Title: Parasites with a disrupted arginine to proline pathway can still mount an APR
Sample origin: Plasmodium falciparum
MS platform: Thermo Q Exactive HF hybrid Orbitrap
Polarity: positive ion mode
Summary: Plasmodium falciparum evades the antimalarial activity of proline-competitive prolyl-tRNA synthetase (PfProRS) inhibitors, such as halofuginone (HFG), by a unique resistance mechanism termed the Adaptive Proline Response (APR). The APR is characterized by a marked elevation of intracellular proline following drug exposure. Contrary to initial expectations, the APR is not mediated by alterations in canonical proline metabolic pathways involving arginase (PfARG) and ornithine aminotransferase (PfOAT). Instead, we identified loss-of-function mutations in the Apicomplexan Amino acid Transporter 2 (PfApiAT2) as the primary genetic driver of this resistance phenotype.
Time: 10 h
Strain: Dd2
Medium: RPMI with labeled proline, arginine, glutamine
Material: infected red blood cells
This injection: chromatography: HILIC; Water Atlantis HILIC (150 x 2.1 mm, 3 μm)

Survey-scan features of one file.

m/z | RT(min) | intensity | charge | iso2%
195.087 | 2.75 | 1.3e6 | - | -
170.117 | 2.75 | 6.0e5 | 1 | -
100.075 | 2.75 | 3.3e6 | - | -
170.117 | 2.77 | 5.2e5 | - | -
158.027 | 2.78 | 1.3e6 | - | -
195.088 | 2.80 | 1.2e6 | - | -
179.128 | 2.80 | 6.4e5 | - | -
172.133 | 2.80 | 4.2e5 | - | -
170.117 | 2.80 | 5.4e5 | - | -
118.065 | 2.80 | 5.3e5 | - | -
669.179 | 2.82 | 5.0e5 | 1 | -
100.075 | 2.82 | 3.0e6 | - | -
195.088 | 2.82 | 1.1e6 | - | -
616.175 | 2.82 | 8.8e5 | - | -
302.101 | 2.82 | 4.4e5 | - | -
74.096 | 2.83 | 7.0e5 | - | -
251.185 | 2.83 | 7.2e5 | - | -
199.060 | 2.84 | 9.4e5 | - | -
179.128 | 2.85 | 7.1e5 | - | -
100.075 | 2.86 | 3.0e6 | - | -
195.088 | 2.89 | 1.0e6 | - | -
319.128 | 2.89 | 7.7e5 | - | -
193.143 | 2.89 | 5.8e5 | 1 | -
100.075 | 2.90 | 3.2e6 | - | -
74.096 | 2.90 | 4.8e5 | - | -
340.046 | 2.90 | 4.7e5 | - | -
195.087 | 2.91 | 9.9e5 | - | -
163.133 | 2.91 | 6.7e5 | - | -
630.191 | 2.91 | 4.6e5 | - | -
100.075 | 2.93 | 3.2e6 | - | -
74.096 | 2.93 | 4.9e5 | - | -
196.169 | 2.95 | 2.9e6 | - | -
338.049 | 2.95 | 5.9e5 | - | -
118.065 | 2.95 | 5.4e5 | - | -
142.122 | 2.95 | 4.0e5 | 1 | -
713.065 | 2.95 | 3.9e5 | - | -
446.053 | 2.95 | 3.7e5 | - | -
102.128 | 2.96 | 8.2e5 | - | -
74.096 | 2.96 | 4.8e5 | - | -
142.122 | 2.97 | 4.2e5 | - | -
100.075 | 2.98 | 3.2e6 | - | -
195.087 | 2.98 | 1.1e6 | - | -
74.096 | 2.98 | 4.8e5 | - | -
220.118 | 2.99 | 1.3e6 | - | -
158.027 | 2.99 | 1.1e6 | - | -
118.065 | 2.99 | 5.3e5 | - | -
158.027 | 3.00 | 1.2e6 | - | -
141.000 | 3.00 | 4.3e5 | - | -
187.225 | 3.02 | 5.7e5 | - | -
196.169 | 3.03 | 3.1e6 | - | -
195.087 | 3.03 | 1.2e6 | - | -
74.060 | 3.04 | 8.5e5 | - | -
118.065 | 3.04 | 4.9e5 | - | -
220.118 | 3.05 | 3.4e6 | 1 | -
100.075 | 3.05 | 3.2e6 | - | -
195.087 | 3.05 | 1.1e6 | - | -
74.096 | 3.05 | 4.6e5 | 1 | -
153.077 | 3.06 | 4.1e5 | - | -
165.112 | 3.07 | 6.2e5 | - | -
118.065 | 3.08 | 4.7e5 | - | -
196.169 | 3.08 | 2.9e6 | - | -
195.087 | 3.10 | 9.7e5 | - | -
158.027 | 3.11 | 1.1e6 | - | -
196.169 | 3.12 | 2.8e6 | - | -
195.088 | 3.12 | 9.5e5 | - | -
697.209 | 3.12 | 8.3e5 | 1 | 33
632.170 | 3.12 | 6.6e5 | 1 | 11
685.173 | 3.12 | 3.7e5 | - | -
118.065 | 3.12 | 5.0e5 | - | -
74.463 | 3.14 | 3.9e5 | - | -
196.169 | 3.15 | 2.8e6 | - | -
74.352 | 3.15 | 6.0e5 | - | -
657.202 | 3.15 | 4.3e5 | - | -
74.352 | 3.17 | 1.0e6 | - | -
667.183 | 3.18 | 2.4e6 | - | -
615.183 | 3.18 | 1.3e6 | - | -
154.042 | 3.18 | 4.6e5 | - | -
74.463 | 3.18 | 4.3e5 | - | -
141.000 | 3.18 | 4.5e5 | - | -
100.075 | 3.20 | 2.7e6 | - | -
220.118 | 3.21 | 1.2e6 | - | -
616.204 | 3.21 | 3.9e5 | 1 | -
196.169 | 3.21 | 2.7e6 | - | -
100.075 | 3.21 | 2.6e6 | - | -
653.141 | 3.21 | 8.0e5 | - | -
614.180 | 3.22 | 3.5e6 | - | -
651.144 | 3.22 | 3.2e6 | - | -
74.352 | 3.22 | 1.2e6 | - | -
668.187 | 3.22 | 9.9e5 | - | -
650.156 | 3.22 | 5.8e5 | - | -
74.463 | 3.22 | 4.4e5 | - | -
97.039 | 3.22 | 4.9e5 | - | -
655.152 | 3.24 | 1.1e6 | - | -
668.146 | 3.24 | 5.3e5 | - | -
196.169 | 3.25 | 2.6e6 | - | -
74.096 | 3.25 | 3.9e5 | - | -
216.085 | 3.26 | 8.0e5 | - | -
100.075 | 3.27 | 3.0e6 | - | -
163.133 | 3.27 | 5.9e5 | - | -
196.169 | 3.27 | 2.6e6 | - | -
